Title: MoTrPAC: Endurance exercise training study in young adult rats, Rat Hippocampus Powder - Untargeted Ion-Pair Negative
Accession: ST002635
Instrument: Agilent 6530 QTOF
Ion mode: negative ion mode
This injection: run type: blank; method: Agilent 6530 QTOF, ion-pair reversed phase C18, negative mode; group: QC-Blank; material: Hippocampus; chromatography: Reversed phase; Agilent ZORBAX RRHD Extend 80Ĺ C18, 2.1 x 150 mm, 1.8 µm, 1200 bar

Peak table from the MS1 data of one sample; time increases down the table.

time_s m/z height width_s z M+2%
731 280.160 1.1e3 9 - -
731 459.975 1.0e3 8 - -
731 558.966 9.7e2 8 - -
731 504.935 9.6e2 7 - -
732 119.035 1.8e3 10 - -
732 340.998 1.3e3 22 - -
732 480.860 1.3e3 11 - -
732 310.905 1.2e3 22 - -
732 382.011 7.6e2 17 - -
733 398.983 1.1e3 23 - -
733 343.970 1.0e3 9 - -
733 598.960 9.5e2 9 - -
733 245.894 7.5e2 15 - -
733 562.928 7.5e2 8 - -
734 383.290 1.0e3 8 - -
734 424.052 9.3e2 10 - -
735 234.976 9.5e2 10 - -
735 714.969 8.0e2 4 - -
736 565.838 9.8e2 9 - -
737 427.354 2.0e3 7 - -
737 389.241 1.7e3 11 1 -
737 395.882 1.4e3 24 - -
738 735.792 1.2e3 27 - -
738 218.985 9.2e2 11 - -
738 212.995 8.1e2 9 - -
738 486.931 7.9e2 13 - -
738 607.013 7.8e2 13 - -
739 276.992 1.4e3 11 - -
739 820.770 1.3e3 37 - -
739 262.977 1.2e3 9 - -
739 386.229 9.3e2 9 - -
740 280.158 1.2e3 4 - -
740 483.959 1.1e3 16 - -
740 380.281 9.5e2 7 - -
740 541.196 9.4e2 12 - -
741 63.993 1.4e3 6 - -
741 650.814 1.1e3 22 - -
741 592.955 1.1e3 5 - -
741 634.944 7.7e2 11 - -
742 408.056 1.5e3 5 - -
742 311.123 1.2e3 6 - -
742 484.376 7.9e2 9 - -
743 480.987 1.6e3 24 - -
743 423.002 1.3e3 8 - -
743 392.975 1.0e3 14 - -
743 437.022 8.4e2 11 - -
743 425.336 7.8e2 6 - -
744 677.997 9.6e2 6 - -
744 62.987 8.6e2 13 - -
744 373.010 8.3e2 17 - -
744 527.028 7.7e2 12 - -
745 1075.700 1.0e3 14 - -
745 431.229 1.0e3 5 - -
745 429.016 9.8e2 16 - -
745 615.036 7.6e2 8 - -
746 613.020 9.6e2 11 - -
746 509.030 8.0e2 11 - -
747 1003.083 7.5e2 8 - -
748 924.126 1.4e3 7 - -
748 1094.081 1.3e3 7 - -
748 748.153 1.1e3 6 - -
748 839.149 9.9e2 6 - -
748 486.927 9.2e2 6 - -
749 1009.105 1.8e3 5 - -
749 556.983 1.4e3 17 - -
749 308.999 1.0e3 9 - -
749 1179.058 1.0e3 8 - -
749 653.021 7.6e2 13 - -
749 754.171 7.5e2 7 - -
750 283.264 1.5e3 27 - -
750 598.974 1.1e3 14 - -
750 563.019 1.0e3 8 - -
750 347.010 8.3e2 7 - -
751 507.975 1.3e3 8 - -
751 595.041 9.5e2 8 - -
751 562.927 7.5e2 9 - -
751 679.012 7.4e2 9 - -
752 474.980 1.5e3 25 - -
752 569.020 7.4e2 8 - -
752 693.012 7.4e2 9 - -
753 495.025 1.0e3 22 - -
753 990.723 9.8e2 11 - -
753 357.977 8.2e2 4 - -
753 680.973 7.7e2 8 - -
754 294.984 1.3e3 9 - -
754 905.746 1.0e3 14 - -
754 579.020 8.4e2 8 - -
754 225.993 8.4e2 21 - -
754 613.010 7.9e2 7 - -
755 513.994 1.4e3 29 - -
755 621.032 1.0e3 6 - -
756 687.017 1.2e3 12 - -
756 715.044 8.7e2 10 - -
756 465.017 7.9e2 25 - -
757 377.191 1.3e3 11 - -
757 735.033 9.5e2 8 - -
757 663.031 8.2e2 10 - -
758 561.029 1.2e3 15 - -
758 467.015 1.2e3 24 - -
758 629.026 1.1e3 13 - -
